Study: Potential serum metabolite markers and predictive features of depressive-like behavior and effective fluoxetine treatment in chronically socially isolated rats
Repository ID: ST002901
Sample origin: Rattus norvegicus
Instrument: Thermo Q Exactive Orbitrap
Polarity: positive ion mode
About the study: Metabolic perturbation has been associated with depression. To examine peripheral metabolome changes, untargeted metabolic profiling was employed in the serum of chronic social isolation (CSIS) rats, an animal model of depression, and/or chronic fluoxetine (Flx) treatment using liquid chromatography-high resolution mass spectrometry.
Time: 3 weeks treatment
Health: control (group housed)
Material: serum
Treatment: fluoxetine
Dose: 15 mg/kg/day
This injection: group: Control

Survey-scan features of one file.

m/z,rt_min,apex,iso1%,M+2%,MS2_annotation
83.060,0.40,5.5e7,-,-,
100.075,0.64,2.7e6,-,-,
81.045,0.76,6.5e6,-,-,
95.060,0.76,2.9e6,-,-,C5H7N2+
104.107,0.76,2.2e6,5,-,
83.060,0.82,4.9e7,-,-,
429.372,0.87,3.2e7,32,5,C29H49O2+
680.478,0.87,4.1e6,-,-,C42H67NO4P+
447.382,0.87,2.8e6,34,5,C29H51O3+
445.366,0.87,2.7e6,30,-,C29H49O3+
722.605,0.87,1.6e6,-,-,
664.455,0.87,1.5e6,-,-,
83.060,0.93,6.7e7,0,-,
369.350,0.93,1.4e7,29,4,C27H45+
235.089,0.93,1.3e7,-,-,C12H15N2OS+
338.341,0.93,6.9e6,-,-,
228.195,0.93,5.7e6,13,-,
226.179,0.93,5.6e6,-,-,C13H24NO2+
301.215,0.93,3.8e6,-,-,
303.231,0.93,3.1e6,-,-,
504.319,0.93,3.0e6,-,-,
468.388,0.93,2.4e6,-,-,
118.065,0.93,2.4e6,-,-,
367.335,0.93,2.3e6,28,-,
254.093,0.99,3.2e6,-,-,
183.101,0.99,3.0e6,-,-,
169.085,0.99,2.0e6,-,-,C9H13O3+
83.060,1.04,1.3e8,0,-,
84.063,1.04,6.5e6,2,-,
195.122,1.04,4.8e6,-,-,
300.201,1.04,3.3e6,-,-,C12H26O7 [M+NH4]+
73.065,1.04,2.5e6,-,-,
146.060,1.04,2.3e6,-,-,C9H8NO+
114.091,1.04,2.0e6,-,-,C6H12NO+
74.060,1.04,1.7e6,-,-,
60.045,1.04,1.6e6,-,-,
344.227,1.04,1.6e6,-,-,
61.040,1.04,1.6e6,-,-,
210.148,1.10,1.7e6,-,-,C12H20NO2+
152.107,1.15,2.5e6,-,-,C9H14NO+
183.101,1.27,2.9e6,-,-,C10H15O3+
202.086,1.33,2.0e6,-,-,
146.060,1.33,1.6e6,-,-,
240.078,1.39,5.4e6,12,31,C12H15ClNO2+
210.112,1.39,5.2e6,-,-,C11H16NO3+
268.153,1.39,3.2e6,-,-,C14H22NO4+
250.143,1.39,1.9e6,-,-,
240.158,1.39,1.5e6,-,-,
195.122,1.44,1.9e6,-,-,
239.148,1.50,2.8e6,-,-,
123.055,1.55,5.3e7,7,-,Nicotinamide; C6H6N2O [M+H]+
118.065,1.55,1.4e7,-,-,
81.045,1.55,4.8e6,-,-,
100.075,1.55,3.3e6,6,-,
300.201,1.55,2.6e6,-,-,
162.055,1.55,2.2e6,-,-,C9H8NO2+
146.060,1.55,2.0e6,10,-,
124.039,1.55,1.6e6,-,-,
83.060,1.60,5.8e7,-,-,
206.138,1.60,1.2e7,-,-,Dexpanthenol; C9H19NO4 [M+H]+
426.320,1.60,3.0e6,-,-,C24H44NO5+
220.117,1.77,1.8e7,10,-,pantothenic acid; C9H17NO5 [M+H]+
121.039,1.77,8.4e6,-,-,C6H5N2O+
139.050,1.77,6.1e6,-,-,C6H7N2O2+
386.135,1.77,5.1e6,17,26,
153.065,1.82,1.1e8,8,-,
177.065,1.82,5.1e7,10,-,
136.039,1.82,7.2e6,6,-,C7H6NO2+
166.041,1.82,4.9e6,-,-,C9H9ClN+
108.044,1.82,2.9e6,7,-,C6H6NO+
155.053,1.82,1.6e6,-,-,
233.091,1.93,1.9e6,-,-,
81.045,1.99,6.2e6,5,1,
162.055,1.99,2.0e6,-,-,
224.083,2.04,2.0e8,13,31,C12H15ClNO+
83.060,2.04,8.4e7,5,-,
207.057,2.04,5.0e7,12,31,C12H12ClO+
166.041,2.04,2.2e7,9,30,C9H9ClN+
125.015,2.04,1.9e7,5,30,C7H6Cl+
179.062,2.04,1.3e7,13,30,C11H12Cl+
649.474,2.04,1.1e7,45,10,C34H62FN8OS+
185.128,2.04,6.8e6,9,-,
206.073,2.04,2.8e6,15,28,
126.091,2.04,1.9e6,9,-,C7H12NO+
163.030,2.04,1.5e6,11,29,C10H8Cl+
81.045,2.09,5.6e6,6,1,
298.096,2.15,2.9e6,-,-,5'-methylthioadenosine; C11H15N5O3S [M+H]+
151.061,2.15,2.4e6,4,-,C6H7N4O+
374.136,2.15,1.8e6,-,-,
254.093,2.37,3.6e6,13,31,C13H17ClNO2+
83.060,2.70,5.6e7,-,-,
150.058,2.70,1.2e7,6,5,
649.475,2.70,4.5e6,44,10,
170.081,2.76,4.3e6,8,-,C8H12NO3+
86.060,2.76,3.7e6,6,-,
147.076,2.76,1.7e6,-,-,
139.050,2.81,3.9e6,-,-,
95.060,2.81,2.4e6,-,-,
163.050,2.81,1.8e6,-,-,
184.060,2.86,3.4e6,9,-,
217.118,2.92,2.5e6,-,-,C9H17N2O4+
162.058,2.97,6.5e7,6,4,
83.060,3.03,7.5e7,5,-,
166.065,3.03,1.1e7,-,-,
238.099,3.14,1.2e9,14,32,Ketamine; C13H16ClNO [M+H]+
125.015,3.14,4.6e7,7,31,C7H6Cl+
207.057,3.14,4.4e7,14,34,C12H12ClO+
166.041,3.14,4.1e7,9,31,C9H9ClN+
179.062,3.14,2.0e7,10,32,C11H12Cl+
220.088,3.14,1.8e7,13,32,C13H15ClN+
163.030,3.14,3.8e6,12,31,
152.026,3.14,2.7e6,15,35,
165.010,3.14,2.6e6,9,32,
189.046,3.14,2.5e6,17,42,C12H10Cl+
165.046,3.14,1.9e6,-,-,
128.062,3.14,1.9e6,-,-,
238.109,3.19,7.3e6,12,102,
239.097,3.19,5.8e6,-,-,
238.115,3.19,3.4e6,12,37,
241.093,3.19,2.2e6,-,-,
304.299,3.19,1.9e6,-,-,Benzododecinium; C21H38N [M]+
721.210,3.19,1.5e6,35,70,
83.060,3.25,8.7e7,5,-,
100.075,3.35,1.9e6,-,-,
61.039,3.35,1.7e6,-,-,
102.066,3.41,1.9e7,10,-,
298.346,3.41,6.1e6,-,-,C20H44N+
61.039,3.46,6.4e6,4,27,
61.038,3.46,2.0e6,-,-,
84.064,3.46,1.5e6,-,-,
61.040,3.52,5.2e8,0,-,
121.072,3.52,1.2e7,-,-,
62.043,3.52,7.3e6,-,-,
62.037,3.52,4.8e6,-,-,
284.330,3.52,2.1e6,19,-,C19H42N+
224.083,3.57,6.9e7,13,32,C12H15ClNO+
102.066,3.57,5.5e7,4,-,
207.057,3.57,1.8e7,12,30,C12H12ClO+
166.041,3.57,9.1e6,-,-,C9H9ClN+
61.041,3.57,2.2e6,11,-,
61.040,3.68,5.1e7,1,-,
286.309,3.68,1.6e7,19,-,
81.045,3.68,5.4e6,-,-,
83.060,3.73,7.4e7,-,-,
95.060,3.73,2.7e6,-,-,C5H7N2+
214.252,3.73,1.9e6,-,-,
258.278,3.79,7.1e7,17,1,
81.045,3.79,5.7e6,-,-,C4H5N2+
221.110,3.90,1.7e9,13,5,
230.247,3.90,8.8e7,15,-,
504.208,3.90,1.2e7,-,-,
222.109,3.90,8.4e6,-,-,
450.350,3.90,6.0e6,-,-,
477.189,3.90,3.4e6,27,41,
228.268,3.90,3.4e6,19,-,C15H34N+
441.213,3.90,3.3e6,-,-,C24H33N4S2+
164.052,3.90,2.0e6,-,-,C9H10NS+
84.064,3.95,3.5e6,-,-,
133.061,3.95,3.1e6,-,-,
200.237,3.95,2.9e6,-,-,C13H30N+
130.159,3.95,1.7e6,-,-,
238.099,4.06,9.7e8,14,32,Ketamine; C13H16ClNO [M+H]+
166.042,4.06,3.2e7,9,29,C9H9ClN+
179.062,4.06,1.6e7,12,31,C11H12Cl+
163.030,4.06,2.8e6,11,30,C10H8Cl+
152.026,4.06,2.5e6,13,23,
165.010,4.06,2.1e6,7,27,
189.046,4.06,2.1e6,14,29,C12H10Cl+
240.083,4.06,1.7e6,-,-,
207.057,4.11,3.4e7,13,31,C12H12ClO+
125.015,4.11,3.3e7,7,32,C7H6Cl+
220.088,4.11,1.3e7,-,-,C13H15ClN+
238.109,4.11,5.3e6,16,20,
239.097,4.11,4.8e6,-,-,
222.085,4.11,3.8e6,15,-,
238.083,4.11,3.2e6,-,-,
165.046,4.11,1.7e6,20,-,
83.060,4.17,8.1e7,-,-,
61.040,4.22,9.3e6,-,-,
330.336,4.22,2.0e6,19,-,C20H44NO2+
81.045,4.28,5.7e6,-,-,C4H5N2+
346.331,4.28,5.4e6,20,-,C20H44NO3+
302.305,4.33,1.0e7,19,2,
253.100,4.39,8.2e6,12,4,C12H17N2O2S+
318.300,4.44,2.1e7,19,2,
362.325,4.44,3.6e6,21,3,C20H44NO4+
188.201,4.44,2.5e6,11,-,C11H26NO+
83.060,4.50,6.7e7,-,-,
274.273,4.50,3.8e7,18,1,
61.040,4.55,5.1e6,-,-,
290.268,4.61,4.0e6,16,2,C16H36NO3+
134.060,4.66,2.7e7,9,-,
246.242,4.66,8.6e6,15,1,C14H32NO2+
237.105,4.72,7.3e6,11,1,
139.050,4.77,1.4e7,7,-,
83.060,4.83,5.6e7,-,-,
61.040,4.83,3.9e6,-,-,
262.237,4.88,4.1e6,14,-,
218.211,4.94,8.7e6,13,-,C12H28NO2+
136.062,4.94,3.2e6,5,-,
61.040,4.99,3.5e6,-,-,
334.237,5.05,2.8e6,20,2,
104.107,5.05,1.7e6,-,-,
296.125,5.16,9.0e6,17,1,
189.087,5.21,2.1e6,7,-,
61.040,5.38,2.8e6,-,-,
242.011,5.72,2.1e6,8,4,C9H8NO5S+
426.357,5.78,8.8e6,28,-,C25H48NO4+
81.045,5.78,5.7e6,-,-,
428.373,5.78,3.4e6,28,5,
328.138,5.83,7.0e6,18,2,C15H22NO7+
424.341,5.83,5.7e6,27,-,C25H46NO4+
400.341,5.94,9.5e6,23,3,C23H46NO4+
398.325,5.94,1.7e6,20,-,C23H44NO4+
253.100,6.00,2.1e7,12,5,C12H17N2O2S+
370.294,6.00,1.7e6,22,-,C21H40NO4+
81.045,6.06,6.6e6,-,-,
372.310,6.06,4.0e6,22,-,C21H42NO4+
95.060,6.06,3.0e6,-,-,C5H7N2+
219.174,6.06,2.5e6,15,-,
190.049,6.06,2.0e6,12,-,
271.092,6.06,2.0e6,11,-,C11H15N2O6+
294.154,6.11,2.4e7,12,2,
301.171,6.11,2.0e6,7,2,
252.078,6.28,2.4e6,15,31,C13H15ClNO2+
254.094,6.45,5.4e6,13,31,C13H17ClNO2+
104.107,6.45,3.8e6,-,-,
209.072,6.45,2.0e6,-,-,C12H14ClO+
226.099,6.45,1.8e6,12,30,
83.060,6.51,1.3e8,-,-,
533.324,6.51,1.6e6,27,-,
166.072,6.62,1.8e7,6,-,
240.078,6.62,9.5e6,12,32,C12H15ClNO2+
61.040,6.62,3.8e6,-,-,
104.107,6.62,1.6e6,-,-,
300.289,6.68,5.0e6,17,2,
282.278,6.68,2.4e6,-,-,
288.216,6.68,1.7e6,16,-,
74.060,6.68,1.5e6,4,-,
156.138,6.73,4.4e6,8,-,
219.174,6.73,2.0e6,-,-,
365.242,6.73,1.7e6,-,-,C20H33N2O4+
61.040,6.84,4.1e6,-,-,
752.556,6.90,2.0e6,46,-,
280.138,6.96,5.5e6,11,1,C11H22NO7+
533.324,6.96,2.0e6,24,-,
627.533,6.96,1.5e6,41,10,
260.185,7.01,2.9e6,13,-,
768.552,7.01,1.6e6,47,14,
83.060,7.07,1.6e8,-,-,
81.045,7.07,5.3e6,-,-,
61.040,7.07,4.4e6,-,-,
744.552,7.13,2.1e6,47,17,
716.521,7.13,1.5e6,48,23,PE 34:2; C39H74NO8P [M+H]+
246.169,7.24,3.0e7,13,-,
142.122,7.24,8.6e6,9,-,C8H16NO+
279.170,7.24,1.5e6,-,-,
116.107,7.29,2.1e7,6,-,C6H14NO+
104.107,7.29,3.0e6,-,-,
312.110,7.29,2.8e6,11,5,C11H22NO7S+
61.040,7.35,4.4e6,-,-,
60.045,7.35,2.1e6,3,-,
100.075,7.40,6.5e6,-,-,C5H10NO+
132.102,7.45,3.8e6,-,-,C6H14NO2+
83.063,7.45,1.7e6,-,-,
232.154,7.51,9.8e7,12,1,C11H22NO4+
104.107,7.56,3.2e6,-,-,
112.050,7.62,3.0e6,4,-,
102.091,7.62,1.9e6,5,-,
258.108,7.62,1.7e6,-,-,
158.154,7.67,2.1e7,10,-,
86.096,7.67,2.4e6,6,-,C5H12N+
202.107,7.73,5.8e6,11,-,C9H16NO4+
466.328,7.83,4.6e6,24,-,
226.082,7.83,3.4e6,8,-,C9H12N3O4+
130.122,7.83,2.0e6,-,-,
112.050,7.83,1.9e6,-,-,
181.108,7.83,1.8e6,-,-,C8H13N4O+
438.297,7.89,1.1e7,-,-,
464.312,7.89,1.0e7,24,-,C23H47NO6P+
160.132,7.89,2.6e6,-,-,C8H18NO2+
371.325,7.89,1.5e6,-,-,C21H43N2O3+
218.138,7.95,4.1e8,11,1,C10H20NO4+
83.060,7.95,1.8e8,5,-,
502.291,7.95,5.4e6,30,-,
338.086,7.95,2.5e6,17,-,
84.057,7.95,1.6e6,-,-,
219.136,7.95,1.5e6,-,-,
160.133,8.00,3.5e7,8,-,C8H18NO2+
482.323,8.00,2.4e7,25,4,
480.307,8.00,7.2e6,26,-,LPE 18:1; C23H46NO7P [M+H]+
81.045,8.00,6.8e6,-,-,
229.154,8.00,2.5e6,-,-,
343.294,8.00,1.9e6,22,-,Lauramidopropyl betaine; C19H38N2O3 [M+H]+
454.291,8.06,1.7e7,22,-,LPE 16:0; C21H44NO7P [M+H]+
478.291,8.06,1.1e7,24,-,LPE 18:2; C23H44NO7P [M+H]+
173.128,8.11,5.1e7,-,-,C8H17N2O2+
180.145,8.11,5.7e6,-,-,
132.102,8.11,5.3e6,-,-,C6H14NO2+
466.328,8.11,1.9e6,28,-,
182.985,8.11,1.7e6,-,-,
202.180,8.17,3.9e7,12,-,4-Hydroxy-1-(2-hydroxyethyl)-2;2;6;6-tetramethylpiperidine; C11H23NO2 [M+H]+
830.567,8.17,7.1e6,-,-,
834.598,8.23,1.7e7,53,-,C48H85NO8P+
836.612,8.23,8.5e6,43,26,
832.581,8.23,4.6e6,55,-,C46H84NNaO8P+
766.572,8.23,1.8e6,-,-,
782.568,8.29,8.8e7,49,-,
810.599,8.29,8.8e7,50,18,PC 38:4; C46H84NO8P [M+H]+
808.583,8.29,2.9e7,48,-,
806.568,8.29,2.3e7,51,-,PC 38:6; C46H80NO8P [M+H]+
796.583,8.29,6.4e6,52,16,C45H83NO8P+
126.066,8.29,5.6e6,-,-,5-methylcytosine; C5H7N3O [M+H]+
826.593,8.29,4.4e6,53,-,
794.603,8.29,3.1e6,51,-,
780.551,8.29,1.7e6,48,-,
786.599,8.34,8.5e7,47,15,PC 36:2; C44H84NO8P [M+H]+
784.581,8.34,3.8e7,45,-,
772.583,8.34,5.0e6,46,-,C43H82NO8P [M+H]+
546.281,8.34,2.8e6,25,4,
756.552,8.34,2.7e6,56,-,
768.587,8.34,1.8e6,53,-,
824.577,8.34,1.7e6,-,-,
800.613,8.34,1.5e6,-,-,
166.086,8.40,1.7e8,14,-,Phenylalanine; C9H11NO2 [M+H]+
758.568,8.40,1.3e8,46,22,PC 34:2; C42H80NO8P [M+H]+
129.104,8.40,2.7e7,-,-,
76.076,8.40,1.7e7,3,-,
151.144,8.40,1.1e7,-,-,C6H19N2O2+
744.552,8.40,4.6e6,36,28,C41H78NO8P [M+H]+
798.562,8.40,4.0e6,52,-,
732.551,8.40,2.2e6,42,-,
120.081,8.45,2.2e8,9,-,C8H10N+
176.113,8.45,5.7e7,-,-,
118.065,8.45,1.3e7,10,1,
734.567,8.45,1.0e7,43,11,
175.110,8.45,4.3e6,-,-,
802.593,8.45,4.3e6,45,15,
800.576,8.45,2.9e6,41,-,
111.081,8.45,2.4e6,-,-,
166.080,8.45,2.1e6,-,-,
152.107,8.45,2.1e6,-,-,
104.110,8.45,2.1e6,-,-,
746.603,8.45,2.0e6,50,-,
149.059,8.45,1.9e6,-,-,
104.107,8.51,5.2e8,0,-,
105.110,8.51,2.9e7,2,-,
774.561,8.51,7.4e6,49,13,
76.076,8.51,4.3e6,13,-,
204.123,8.56,2.1e8,10,1,Acetylcarnitine; C9H17NO4 [M+H]+
191.084,8.56,2.4e6,-,-,C7H15N2O2S+
814.557,8.56,2.2e6,46,21,C44H81NO10P+
132.102,8.62,8.2e8,0,-,C6H14NO2+
86.096,8.62,1.2e8,5,-,
139.119,8.62,8.9e7,-,-,
133.105,8.62,5.6e7,2,-,
159.112,8.62,1.3e7,7,-,C7H15N2O2+
92.110,8.62,1.1e7,-,-,
138.115,8.62,3.8e6,-,-,
830.551,8.62,1.8e6,44,-,
114.066,8.67,3.4e8,4,-,C4H8N3O+
115.063,8.67,3.9e6,-,-,
100.076,8.67,2.6e6,-,-,
132.097,8.67,1.6e6,-,-,
341.156,8.72,4.0e7,-,-,
112.050,8.78,2.9e8,5,-,
455.187,8.78,8.3e7,-,-,C18H27N6O8+
228.097,8.78,5.5e7,10,-,Deoxycytidine; C9H13N3O4 [M+H]+
238.099,8.78,7.3e6,12,33,Ketamine; C13H16ClNO [M+H]+
113.047,8.78,3.6e6,-,-,
807.634,8.78,2.3e6,42,-,
61.040,8.78,2.1e6,-,-,
86.096,8.84,8.3e7,-,-,C5H12N+
146.117,8.84,4.3e7,8,-,C7H16NO2+
813.681,8.84,2.4e7,50,-,SM 42:2;O2; C47H93N2O6P [M+H]+
92.110,8.84,1.4e7,-,-,
811.666,8.84,1.2e7,51,-,
799.666,8.84,1.9e6,50,-,C46H91N2O6P [M+H]+
148.096,8.84,1.9e6,-,-,
69.070,8.84,1.7e6,-,-,
809.650,8.84,1.6e6,51,-,
787.666,8.89,3.7e6,47,13,
785.650,8.89,3.5e6,47,-,
731.604,8.89,3.0e6,49,-,C41H84N2O6P+
801.681,8.89,2.7e6,47,15,
146.059,8.89,1.8e6,-,-,C9H8NO+
729.588,8.89,1.7e6,-,-,
703.573,8.95,6.3e7,40,10,
126.066,8.95,2.1e7,-,-,
258.108,8.95,1.5e7,-,-,
701.557,8.95,6.7e6,42,-,C39H78N2O6P+
689.557,8.95,2.3e6,-,-,
203.139,8.95,2.0e6,-,-,
188.070,9.00,3.0e8,12,-,
205.097,9.00,2.6e8,12,-,
118.065,9.00,1.9e7,-,-,C8H8N+
170.060,9.00,6.6e6,-,-,
147.063,9.00,2.4e6,-,-,
130.065,9.00,2.2e6,-,-,
130.086,9.06,4.0e6,16,-,C6H12NO2+
